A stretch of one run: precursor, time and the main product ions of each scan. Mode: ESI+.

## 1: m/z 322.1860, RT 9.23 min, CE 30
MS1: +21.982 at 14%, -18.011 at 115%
strong (>30%): 140.9434 245.4049 56.5575

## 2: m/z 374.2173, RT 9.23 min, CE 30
strong (>30%): 88.1121 67.7757 56.4074 185.6350

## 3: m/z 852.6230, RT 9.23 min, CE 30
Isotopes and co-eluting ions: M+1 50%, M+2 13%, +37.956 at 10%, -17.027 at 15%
strong (>30%): 184.0733
medium (5-30%): 183.2145 460.4523 733.4155 130.0215

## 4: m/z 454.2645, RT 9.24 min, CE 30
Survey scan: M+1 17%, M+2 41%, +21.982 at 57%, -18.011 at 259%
strong (>30%): 169.8911 65.9531 314.2208 54.2004 55.6308

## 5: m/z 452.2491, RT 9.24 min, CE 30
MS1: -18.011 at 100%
strong (>30%): 133.0861 89.0595 121.7738 56.2283 96.8442 112.5746 192.9901 59.4223 232.5559 84.3846

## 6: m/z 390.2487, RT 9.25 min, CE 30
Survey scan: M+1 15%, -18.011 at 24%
strong (>30%): 149.0229
medium (5-30%): 88.1121 90.1632

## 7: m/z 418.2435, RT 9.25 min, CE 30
strong (>30%): 263.0497 88.1118 82.0264 54.0734

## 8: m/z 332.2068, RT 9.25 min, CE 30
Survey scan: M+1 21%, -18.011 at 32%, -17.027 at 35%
strong (>30%): 64.9859 84.6748

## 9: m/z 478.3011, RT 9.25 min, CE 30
strong (>30%): 88.1122
medium (5-30%): 95.0852

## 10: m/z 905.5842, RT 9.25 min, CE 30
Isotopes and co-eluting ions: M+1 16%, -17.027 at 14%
strong (>30%): 628.5349 199.0417 140.1187

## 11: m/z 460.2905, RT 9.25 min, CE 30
strong (>30%): 119.0858 159.0653 102.1276 123.0804 142.0634 85.0271 51.9617 290.9781

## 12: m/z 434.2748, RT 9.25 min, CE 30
strong (>30%): 101.0594 99.0439 88.1121 202.4900 114.6389 58.1876

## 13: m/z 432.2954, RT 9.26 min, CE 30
strong (>30%): 88.1120 60.5583 55.1908 62.2789

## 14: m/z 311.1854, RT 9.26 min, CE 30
strong (>30%): 224.0248 200.1465 109.1012 244.2870

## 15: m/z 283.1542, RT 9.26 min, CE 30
strong (>30%): 196.4351 181.8620 53.9281

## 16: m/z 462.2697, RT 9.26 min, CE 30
strong (>30%): 88.1119 102.1275 59.0603 53.9648 82.0970

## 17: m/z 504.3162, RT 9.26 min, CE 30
strong (>30%): 88.1116 501.1490 136.1551 433.6734 67.9863 96.0521

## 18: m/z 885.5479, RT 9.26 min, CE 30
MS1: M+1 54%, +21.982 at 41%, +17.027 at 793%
strong (>30%): 184.0741 627.5250 341.3037 342.3088 690.2868 109.1012 705.8978 626.5195 438.5304
medium (5-30%): 202.7757

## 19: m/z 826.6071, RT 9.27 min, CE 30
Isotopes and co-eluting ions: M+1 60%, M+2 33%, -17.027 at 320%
strong (>30%): 184.0732
weak (<5%): 564.3303 564.8792 253.8665 221.0846

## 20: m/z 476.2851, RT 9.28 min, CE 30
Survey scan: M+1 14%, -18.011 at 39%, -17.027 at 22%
strong (>30%): 102.1281 75.1549 95.0833

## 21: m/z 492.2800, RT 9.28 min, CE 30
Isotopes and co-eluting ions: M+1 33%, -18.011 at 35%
strong (>30%): 363.1695 118.8739 88.1123 91.8928 74.0962 169.8394 198.0675

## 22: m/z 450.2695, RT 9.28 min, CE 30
strong (>30%): 88.1120 340.8173 313.9606 122.8559

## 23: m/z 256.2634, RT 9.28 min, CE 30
strong (>30%): 256.2633
medium (5-30%): 97.4675 86.8125 69.6326 51.1270

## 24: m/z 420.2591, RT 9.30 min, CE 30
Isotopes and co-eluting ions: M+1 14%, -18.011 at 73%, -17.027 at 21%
strong (>30%): 91.5205 78.2057 62.6637

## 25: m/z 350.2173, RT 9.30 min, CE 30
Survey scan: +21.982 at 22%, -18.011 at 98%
strong (>30%): 93.9818 269.2629 188.0416 126.0333

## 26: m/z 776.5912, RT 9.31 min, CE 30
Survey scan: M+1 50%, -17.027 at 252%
strong (>30%): 184.0732
medium (5-30%): 145.2575 90.5589 285.1433 172.8689

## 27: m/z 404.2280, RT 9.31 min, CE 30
strong (>30%): 372.5022 220.0984 90.3928 69.9732 213.3695 167.8850 117.2306 84.2927

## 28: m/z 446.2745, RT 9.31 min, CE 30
strong (>30%): 88.1120 112.3149 72.8224 60.6002 78.7331 152.2340 146.9555 58.3461 77.1333

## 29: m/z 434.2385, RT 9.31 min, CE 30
strong (>30%): 88.1118 379.0279 200.1180 272.6424 72.2148 51.8759

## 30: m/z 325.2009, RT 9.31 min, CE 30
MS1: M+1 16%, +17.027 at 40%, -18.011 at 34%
strong (>30%): 183.9260 172.0989

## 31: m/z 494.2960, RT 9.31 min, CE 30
strong (>30%): 116.1318 240.5581 84.7412 150.8217 369.0554 90.3101

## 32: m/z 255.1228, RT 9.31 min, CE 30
strong (>30%): 123.0807 66.2428 117.1452 58.7587

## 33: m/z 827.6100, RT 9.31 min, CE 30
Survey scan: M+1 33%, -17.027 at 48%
strong (>30%): 645.4861 184.0731 146.9817
medium (5-30%): 769.4702 623.5016 185.0780
weak (<5%): 337.2725 489.2401 645.5980

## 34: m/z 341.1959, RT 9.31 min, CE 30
strong (>30%): 59.5379 113.8154 52.7796 275.9332 73.7264 132.1333

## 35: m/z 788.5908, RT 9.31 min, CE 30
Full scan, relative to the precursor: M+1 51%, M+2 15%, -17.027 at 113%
strong (>30%): 184.0732
weak (<5%): 647.5082 139.0767 730.5471 643.8893

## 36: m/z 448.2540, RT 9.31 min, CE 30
strong (>30%): 88.1121 53.1190
medium (5-30%): 50.1304 190.6387 72.2848 94.5325

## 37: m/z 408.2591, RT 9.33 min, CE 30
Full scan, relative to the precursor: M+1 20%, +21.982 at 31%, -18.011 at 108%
strong (>30%): 97.1011 109.1010 111.1160 95.0858 97.0638

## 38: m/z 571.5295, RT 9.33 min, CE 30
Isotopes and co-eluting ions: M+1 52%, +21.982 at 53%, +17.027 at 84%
strong (>30%): 97.1010 117.3830 84.0506 374.4911 86.3724

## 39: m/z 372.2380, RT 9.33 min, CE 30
strong (>30%): 88.1119 276.6885 183.7095 55.9082

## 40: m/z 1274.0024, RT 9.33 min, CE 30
strong (>30%): 184.0732
medium (5-30%): 806.5565 504.0679 352.3895 404.2202 261.9218

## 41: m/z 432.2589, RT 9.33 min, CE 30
strong (>30%): 88.1118 76.8804 118.4549 60.5256 272.3919 68.8346

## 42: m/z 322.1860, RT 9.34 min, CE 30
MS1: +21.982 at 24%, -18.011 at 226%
strong (>30%): 55.4219 266.8597 130.4195 144.9633 197.0167 284.4466

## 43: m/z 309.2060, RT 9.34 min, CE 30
strong (>30%): 66.0552 82.4962 88.6481 270.7496 192.5404

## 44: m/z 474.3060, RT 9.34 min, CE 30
strong (>30%): 88.1118 68.5668 319.0266 151.7199 373.7196 55.3316 109.8090

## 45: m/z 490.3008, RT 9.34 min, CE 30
strong (>30%): 142.1502 60.9422 337.2376 385.7343 63.8980

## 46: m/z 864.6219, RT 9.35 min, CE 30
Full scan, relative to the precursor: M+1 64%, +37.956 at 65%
strong (>30%): 184.0732
medium (5-30%): 806.5616

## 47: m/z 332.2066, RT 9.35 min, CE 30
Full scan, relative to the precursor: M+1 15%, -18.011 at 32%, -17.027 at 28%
strong (>30%): 319.8957 178.2164 214.6352 147.5777 183.8839

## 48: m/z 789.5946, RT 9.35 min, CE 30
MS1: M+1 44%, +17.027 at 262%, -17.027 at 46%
strong (>30%): 607.4696 146.9814 184.0735 731.4577
medium (5-30%): 86.0966 585.4884 607.5851 597.0060
weak (<5%): 162.9793 248.2955

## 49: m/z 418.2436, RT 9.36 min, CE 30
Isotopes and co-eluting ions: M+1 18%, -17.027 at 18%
strong (>30%): 279.4512 189.2769 63.2016 145.7721 283.8307

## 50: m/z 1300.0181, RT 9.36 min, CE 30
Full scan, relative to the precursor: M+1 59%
strong (>30%): 184.0734
medium (5-30%): 1112.3461 170.0532 368.7136

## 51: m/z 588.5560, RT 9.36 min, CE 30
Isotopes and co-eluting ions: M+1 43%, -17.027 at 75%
strong (>30%): 215.9182 97.1015 81.5785 458.0896

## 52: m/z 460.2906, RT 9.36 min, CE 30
strong (>30%): 149.9436 245.8640 126.1115 60.9146

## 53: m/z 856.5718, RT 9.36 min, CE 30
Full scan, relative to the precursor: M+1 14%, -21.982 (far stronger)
strong (>30%): 673.5089 146.9815 672.5073 184.0741 797.5060
medium (5-30%): 856.5787 651.5290 147.9853

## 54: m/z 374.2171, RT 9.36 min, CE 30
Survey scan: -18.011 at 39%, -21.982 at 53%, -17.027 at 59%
strong (>30%): 103.5428 233.4865 53.0433 50.1259 62.2941 73.8929

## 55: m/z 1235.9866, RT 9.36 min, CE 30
strong (>30%): 184.0733
medium (5-30%): 361.1827 768.5649 292.3836

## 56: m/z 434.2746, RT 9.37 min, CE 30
strong (>30%): 289.6819 363.4338 251.2476 88.3703 103.5267 156.3501

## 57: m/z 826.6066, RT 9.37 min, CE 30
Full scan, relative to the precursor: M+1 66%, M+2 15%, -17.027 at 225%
strong (>30%): 184.0733
medium (5-30%): 768.5529

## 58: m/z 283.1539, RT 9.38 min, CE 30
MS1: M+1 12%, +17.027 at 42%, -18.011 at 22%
strong (>30%): 123.0796 100.9255

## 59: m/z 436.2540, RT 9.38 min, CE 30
strong (>30%): 149.0239 294.2229 105.5045 74.4856 50.6163 56.4821

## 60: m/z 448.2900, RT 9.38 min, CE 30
strong (>30%): 88.1121 76.0401 355.1926 392.9836

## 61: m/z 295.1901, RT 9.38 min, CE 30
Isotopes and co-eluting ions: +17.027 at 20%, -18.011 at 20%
strong (>30%): 137.0962 136.0811 51.0704

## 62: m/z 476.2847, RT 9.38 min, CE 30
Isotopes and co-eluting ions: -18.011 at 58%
strong (>30%): 64.1493 260.7094 127.3076 60.1633 62.0665

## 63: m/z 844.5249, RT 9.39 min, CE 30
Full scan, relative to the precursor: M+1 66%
strong (>30%): 184.0732
medium (5-30%): 162.9563 785.4591 527.5844 210.1647 94.9256 166.8023

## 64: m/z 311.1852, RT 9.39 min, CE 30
strong (>30%): 51.0305 137.8745 113.9024 67.4967 63.8465

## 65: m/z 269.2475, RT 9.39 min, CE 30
strong (>30%): 102.9042 201.9271 93.0215 187.1170 208.0354

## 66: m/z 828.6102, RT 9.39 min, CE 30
strong (>30%): 645.4852 146.9816
medium (5-30%): 769.4763 646.4896 623.5021 184.0730 339.2903
weak (<5%): 770.4696

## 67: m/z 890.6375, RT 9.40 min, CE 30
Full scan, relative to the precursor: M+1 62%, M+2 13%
strong (>30%): 184.0732
medium (5-30%): 162.3279
weak (<5%): 832.5892 192.7760 129.4261

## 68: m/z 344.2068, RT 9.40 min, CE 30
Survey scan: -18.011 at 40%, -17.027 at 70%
strong (>30%): 232.1490 139.1620 215.7800 89.1268 77.0692 320.0028 88.1113 177.7952

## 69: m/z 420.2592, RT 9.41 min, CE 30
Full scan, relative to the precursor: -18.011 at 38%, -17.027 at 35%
strong (>30%): 85.4577 203.6893 298.7608 154.4874 108.2903

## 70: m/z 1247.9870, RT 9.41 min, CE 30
strong (>30%): 184.0743 177.8881 470.8078 231.8823

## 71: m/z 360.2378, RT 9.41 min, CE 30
strong (>30%): 71.5350 227.1871 115.1260 114.1465

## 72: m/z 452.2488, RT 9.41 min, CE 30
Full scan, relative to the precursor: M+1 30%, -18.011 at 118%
strong (>30%): 89.0597 117.1301 239.1488 153.9399

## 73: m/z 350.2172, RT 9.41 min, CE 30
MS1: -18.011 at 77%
strong (>30%): 208.3736 104.5793 77.3125 56.9553

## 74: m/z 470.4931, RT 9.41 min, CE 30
strong (>30%): 352.4214 225.9093 60.9826 88.1114

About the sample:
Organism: Caenorhabditis elegans
Mass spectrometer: Thermo Orbitrap ID-X Tribrid
Medium: NGM plates with OP50, 51 mM NaCl
Genotype: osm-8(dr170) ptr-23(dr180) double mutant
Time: day 1 adult
Method: positive mode lipidomics, C18
Material: whole worms (day 1 adults)
This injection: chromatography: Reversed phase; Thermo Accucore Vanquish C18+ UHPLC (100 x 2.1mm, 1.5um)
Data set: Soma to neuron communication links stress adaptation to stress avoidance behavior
